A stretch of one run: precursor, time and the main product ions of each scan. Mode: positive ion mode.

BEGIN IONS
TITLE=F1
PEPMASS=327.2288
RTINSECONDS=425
124.114 101
140.894 82
149.031 97
159.058 82
173.014 79
209.158 78
215.116 80
218.067 78
239.128 84
327.228 999
END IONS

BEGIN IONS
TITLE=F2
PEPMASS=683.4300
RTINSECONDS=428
83.063 36
178.057 28
258.151 27
301.144 48
302.142 33
343.228 28
356.212 34
375.108 26
385.179 34
683.431 999
END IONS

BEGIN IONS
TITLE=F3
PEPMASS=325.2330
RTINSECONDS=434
93.071 677
107.088 999
109.103 771
147.118 677
161.130 781
166.085 843
280.142 875
280.260 750
281.270 833
285.115 698
END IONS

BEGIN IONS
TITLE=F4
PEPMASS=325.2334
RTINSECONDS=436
91.062 574
109.100 513
119.088 999
121.102 695
131.104 554
138.147 601
153.128 560
223.184 486
285.123 520
306.248 614
END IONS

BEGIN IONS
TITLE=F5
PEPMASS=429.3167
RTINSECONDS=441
86.097 131
95.093 133
110.071 124
119.089 114
137.061 130
153.002 130
244.119 117
304.230 121
325.327 179
429.318 999
END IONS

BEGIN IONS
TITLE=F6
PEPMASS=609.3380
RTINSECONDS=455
283.159 23
293.205 35
307.227 21
321.234 32
322.241 23
327.228 228
328.232 46
339.240 26
345.241 21
609.337 999
END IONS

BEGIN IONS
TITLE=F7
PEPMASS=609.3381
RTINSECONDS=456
291.193 91
291.234 109
293.207 232
321.232 79
327.228 214
328.229 116
330.236 74
339.252 290
340.246 100
609.336 999
END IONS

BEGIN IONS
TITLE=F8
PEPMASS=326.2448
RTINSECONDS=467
86.094 610
90.059 682
105.068 595
106.081 619
107.088 738
149.140 849
159.138 610
198.144 769
283.207 999
322.087 738
END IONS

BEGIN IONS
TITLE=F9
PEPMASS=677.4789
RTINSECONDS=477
136.076 41
166.065 39
216.035 42
327.221 67
335.251 50
347.195 49
349.236 83
351.250 181
365.264 58
677.479 999
END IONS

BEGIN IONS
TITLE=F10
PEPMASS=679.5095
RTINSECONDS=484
305.243 114
349.271 50
351.249 999
352.253 210
353.261 63
END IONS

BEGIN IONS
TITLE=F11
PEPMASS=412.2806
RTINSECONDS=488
133.108 412
156.999 341
188.067 810
257.232 346
267.272 412
317.199 544
327.228 507
328.235 393
410.461 611
412.277 999
END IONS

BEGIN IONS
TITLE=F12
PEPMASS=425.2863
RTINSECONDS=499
133.099 177
136.092 127
255.139 113
270.090 123
272.096 123
286.250 129
325.324 135
371.211 120
381.244 198
425.284 999
END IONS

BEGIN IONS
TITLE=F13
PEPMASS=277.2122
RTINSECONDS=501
76.981 108
109.083 111
109.100 113
117.073 114
135.113 142
149.023 999
150.027 178
166.142 142
257.225 148
275.238 164
END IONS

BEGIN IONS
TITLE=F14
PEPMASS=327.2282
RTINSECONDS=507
95.091 117
105.068 91
116.071 91
135.117 87
145.099 97
193.051 87
223.879 89
266.110 105
325.212 235
327.229 999
END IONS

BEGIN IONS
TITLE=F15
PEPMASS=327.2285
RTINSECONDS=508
100.076 84
107.090 96
109.103 133
121.100 83
153.125 79
185.014 89
269.186 82
286.183 78
325.221 115
327.229 999
END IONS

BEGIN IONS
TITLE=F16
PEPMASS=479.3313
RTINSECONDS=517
209.115 142
210.123 55
211.146 52
265.144 81
270.191 62
271.228 144
274.804 54
475.755 54
477.348 59
479.332 999
END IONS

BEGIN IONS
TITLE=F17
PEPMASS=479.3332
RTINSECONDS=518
105.064 82
145.065 108
153.071 83
167.063 82
197.120 95
200.890 85
209.115 124
436.322 115
447.466 100
479.332 999
END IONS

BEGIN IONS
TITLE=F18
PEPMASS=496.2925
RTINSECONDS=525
189.002 126
198.083 135
282.830 124
314.086 141
327.229 126
383.813 112
385.813 129
439.842 150
462.821 120
496.291 999
END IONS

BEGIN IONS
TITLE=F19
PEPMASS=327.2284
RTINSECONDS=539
120.089 87
128.105 83
152.143 97
161.090 94
221.149 131
243.142 119
267.168 101
286.284 94
322.184 90
327.226 999
END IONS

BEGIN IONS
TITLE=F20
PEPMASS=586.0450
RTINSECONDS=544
165.101 114
195.117 109
287.953 120
301.137 160
344.192 126
460.370 108
475.990 207
558.015 999
559.092 114
586.046 217
END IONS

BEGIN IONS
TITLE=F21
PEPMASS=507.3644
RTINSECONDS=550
109.099 95
149.137 98
153.083 93
165.123 95
201.124 102
209.113 306
218.079 102
299.269 146
333.259 100
507.363 999
END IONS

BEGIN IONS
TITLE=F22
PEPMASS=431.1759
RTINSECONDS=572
88.076 94
121.029 90
124.119 93
197.012 94
363.174 101
387.184 103
401.134 148
416.144 118
429.320 115
431.175 999
END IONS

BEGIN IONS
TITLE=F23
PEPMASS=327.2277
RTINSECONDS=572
86.097 139
113.103 128
121.102 110
171.128 118
267.171 155
281.151 113
284.296 216
325.216 136
325.327 131
327.228 999
END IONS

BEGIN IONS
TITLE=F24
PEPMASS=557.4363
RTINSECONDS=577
101.071 10
271.172 16
273.985 11
283.178 12
294.221 17
329.239 11
381.184 10
555.042 11
555.393 12
557.437 999
END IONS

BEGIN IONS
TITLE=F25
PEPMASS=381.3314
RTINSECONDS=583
100.079 99
107.089 88
114.092 89
123.116 145
125.131 86
135.114 125
149.130 148
181.158 90
197.130 93
381.330 999
END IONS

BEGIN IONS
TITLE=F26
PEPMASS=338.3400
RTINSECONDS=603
81.071 219
83.090 174
92.047 176
93.076 172
102.093 178
107.086 319
114.093 332
121.102 196
162.113 221
338.340 999
END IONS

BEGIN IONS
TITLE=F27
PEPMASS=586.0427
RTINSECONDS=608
155.104 105
197.066 91
204.976 85
232.154 85
254.926 93
266.924 108
419.127 83
476.005 118
558.018 999
586.036 269
END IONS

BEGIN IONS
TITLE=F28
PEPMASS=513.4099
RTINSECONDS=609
80.951 109
123.122 82
190.901 110
211.146 83
271.012 81
343.218 119
382.797 83
415.882 91
470.317 83
513.410 999
END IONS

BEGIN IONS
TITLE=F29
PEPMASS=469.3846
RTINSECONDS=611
95.085 48
131.068 48
165.167 54
188.088 51
190.909 48
209.115 54
277.908 56
466.529 78
467.531 53
469.385 999
END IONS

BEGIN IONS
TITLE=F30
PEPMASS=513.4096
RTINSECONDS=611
86.099 75
107.019 60
180.997 66
190.910 62
253.155 64
283.260 67
326.296 65
327.239 77
380.265 62
513.410 999
END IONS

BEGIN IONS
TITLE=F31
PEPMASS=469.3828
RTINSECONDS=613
95.087 54
139.050 54
201.158 107
235.077 64
249.111 59
298.166 58
327.244 98
462.791 60
467.808 70
469.383 999
END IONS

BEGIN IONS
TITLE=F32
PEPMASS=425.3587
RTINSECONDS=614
115.967 55
142.091 64
187.037 56
203.113 59
267.103 53
273.192 72
321.153 55
367.197 54
423.316 69
425.358 999
END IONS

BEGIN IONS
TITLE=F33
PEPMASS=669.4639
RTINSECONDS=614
107.967 98
117.092 100
173.151 117
190.901 115
233.121 121
365.137 110
623.022 112
635.191 93
667.404 308
669.464 999
END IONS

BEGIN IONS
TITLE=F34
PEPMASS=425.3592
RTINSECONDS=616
102.851 84
111.047 91
191.182 93
225.080 90
231.105 91
263.234 87
283.272 91
423.272 153
423.322 109
425.358 999
END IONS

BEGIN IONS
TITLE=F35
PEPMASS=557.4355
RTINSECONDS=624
180.874 196
190.902 170
208.035 107
283.138 105
346.865 105
369.234 118
387.149 105
514.490 123
537.059 108
557.435 999
END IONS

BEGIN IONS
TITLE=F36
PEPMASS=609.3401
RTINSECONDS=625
155.025 167
180.870 152
215.186 155
274.973 177
282.199 152
313.751 157
353.183 162
448.122 169
457.113 152
609.339 999
END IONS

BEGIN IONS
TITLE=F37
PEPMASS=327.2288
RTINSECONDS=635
98.983 46
114.095 65
210.886 75
222.865 76
233.902 51
256.261 71
273.101 45
282.280 47
325.210 130
327.229 999
END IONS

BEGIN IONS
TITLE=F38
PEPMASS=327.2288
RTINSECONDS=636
109.101 67
117.923 55
151.015 64
210.881 63
220.870 63
228.895 69
256.105 87
281.135 57
325.207 197
327.229 999
END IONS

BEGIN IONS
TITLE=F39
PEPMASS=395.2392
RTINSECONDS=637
134.096 650
174.989 685
191.101 657
211.142 915
233.126 664
322.253 922
349.236 999
379.185 657
393.204 678
395.238 615
END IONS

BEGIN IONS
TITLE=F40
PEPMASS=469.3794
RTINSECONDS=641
104.970 69
181.056 71
213.045 79
283.064 64
287.174 189
341.264 66
466.528 88
467.405 75
467.543 90
469.384 999
END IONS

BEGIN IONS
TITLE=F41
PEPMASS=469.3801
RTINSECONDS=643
104.979 62
185.009 59
193.002 58
212.144 55
215.037 54
233.149 56
287.172 259
288.179 58
467.370 68
469.383 999
END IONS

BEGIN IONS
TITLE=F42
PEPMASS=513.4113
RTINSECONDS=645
233.137 77
256.264 82
274.281 93
283.264 108
287.172 104
333.056 80
343.866 104
469.380 194
471.370 90
513.414 999
END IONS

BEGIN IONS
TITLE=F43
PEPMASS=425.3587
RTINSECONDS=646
170.996 131
172.993 156
174.989 134
199.001 146
199.024 145
207.070 134
227.053 145
239.108 160
341.193 135
425.357 999
END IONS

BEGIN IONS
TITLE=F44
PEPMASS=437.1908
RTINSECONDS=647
107.967 152
123.127 136
161.140 128
171.030 154
185.042 111
267.110 151
313.164 109
327.222 114
435.314 187
437.192 999
END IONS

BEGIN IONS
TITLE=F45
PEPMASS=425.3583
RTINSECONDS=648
140.996 131
153.019 142
170.995 192
173.008 130
174.991 151
184.988 157
187.006 137
189.003 212
190.998 134
425.360 999
END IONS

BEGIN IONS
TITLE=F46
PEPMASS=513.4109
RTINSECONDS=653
256.268 86
283.262 146
287.175 142
288.181 74
309.817 75
336.212 76
469.379 101
470.373 123
510.162 69
513.414 999
END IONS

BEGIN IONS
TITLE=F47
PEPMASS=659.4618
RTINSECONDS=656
95.089 79
140.073 65
247.206 65
291.236 62
353.273 68
374.247 72
419.256 68
485.956 65
615.341 91
659.463 999
END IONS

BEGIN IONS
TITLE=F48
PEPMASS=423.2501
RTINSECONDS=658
156.979 737
158.995 891
174.992 814
181.052 664
185.009 999
187.072 644
189.005 628
191.005 711
199.001 679
421.234 870
END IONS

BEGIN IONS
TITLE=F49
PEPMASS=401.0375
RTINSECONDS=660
76.932 280
115.964 999
116.970 317
117.958 848
119.957 289
190.904 314
273.144 298
316.989 308
348.994 336
397.984 311
END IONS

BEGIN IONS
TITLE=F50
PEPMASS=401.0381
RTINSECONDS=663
108.961 219
115.964 999
116.972 230
117.960 347
126.963 253
157.016 190
170.995 240
233.126 322
353.952 201
373.970 217
END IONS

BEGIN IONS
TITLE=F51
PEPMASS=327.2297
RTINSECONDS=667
115.963 154
210.886 219
215.889 218
220.867 133
228.894 133
233.900 220
238.878 149
243.885 200
261.894 145
327.229 999
END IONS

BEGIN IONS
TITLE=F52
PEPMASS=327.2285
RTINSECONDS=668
115.963 192
192.873 206
220.869 186
222.867 161
228.893 185
233.899 286
235.897 212
243.886 243
325.212 241
327.229 999
END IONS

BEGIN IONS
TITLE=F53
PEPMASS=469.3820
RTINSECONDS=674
145.013 67
170.993 104
177.090 66
195.066 94
239.145 64
253.124 72
261.130 68
356.974 67
401.143 71
469.385 999
END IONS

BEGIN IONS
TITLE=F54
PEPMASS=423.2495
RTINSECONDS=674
116.984 589
158.996 648
170.995 978
173.012 999
174.992 982
176.990 736
181.054 648
189.006 652
195.066 794
199.022 899
END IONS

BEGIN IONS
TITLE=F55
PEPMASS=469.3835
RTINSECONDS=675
107.975 166
170.995 125
185.058 87
189.004 183
212.241 96
217.034 84
240.225 82
339.179 162
351.329 87
469.385 999
END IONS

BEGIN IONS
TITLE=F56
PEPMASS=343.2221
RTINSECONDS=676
107.054 159
176.065 163
225.145 159
231.102 149
261.905 154
301.208 154
328.169 146
341.204 211
341.235 151
343.220 999
END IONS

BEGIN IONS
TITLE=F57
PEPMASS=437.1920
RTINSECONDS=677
95.091 119
145.125 119
158.996 139
160.994 112
189.002 189
229.039 117
235.053 115
255.129 115
313.161 113
437.192 999
END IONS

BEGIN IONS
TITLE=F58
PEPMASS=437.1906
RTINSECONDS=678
111.114 144
131.003 134
146.912 148
147.038 176
189.003 241
201.034 156
213.048 154
267.106 178
282.055 136
437.190 999
END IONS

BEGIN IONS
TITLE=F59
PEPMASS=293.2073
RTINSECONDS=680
111.073 86
115.963 784
117.959 999
119.956 151
146.977 92
211.946 229
229.954 187
247.088 76
251.107 84
275.111 79
END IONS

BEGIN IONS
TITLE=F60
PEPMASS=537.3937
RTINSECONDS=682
197.060 73
199.035 91
261.937 75
291.802 93
329.235 76
336.227 77
369.205 109
418.651 84
535.323 370
537.394 999
END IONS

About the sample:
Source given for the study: environmental samples
Acquired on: maXis
Preparation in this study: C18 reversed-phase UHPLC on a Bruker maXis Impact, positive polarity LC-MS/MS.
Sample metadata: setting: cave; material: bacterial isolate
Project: Cave Bacteria Metabolic Profiling
Tags: Cave Bacteria
Repository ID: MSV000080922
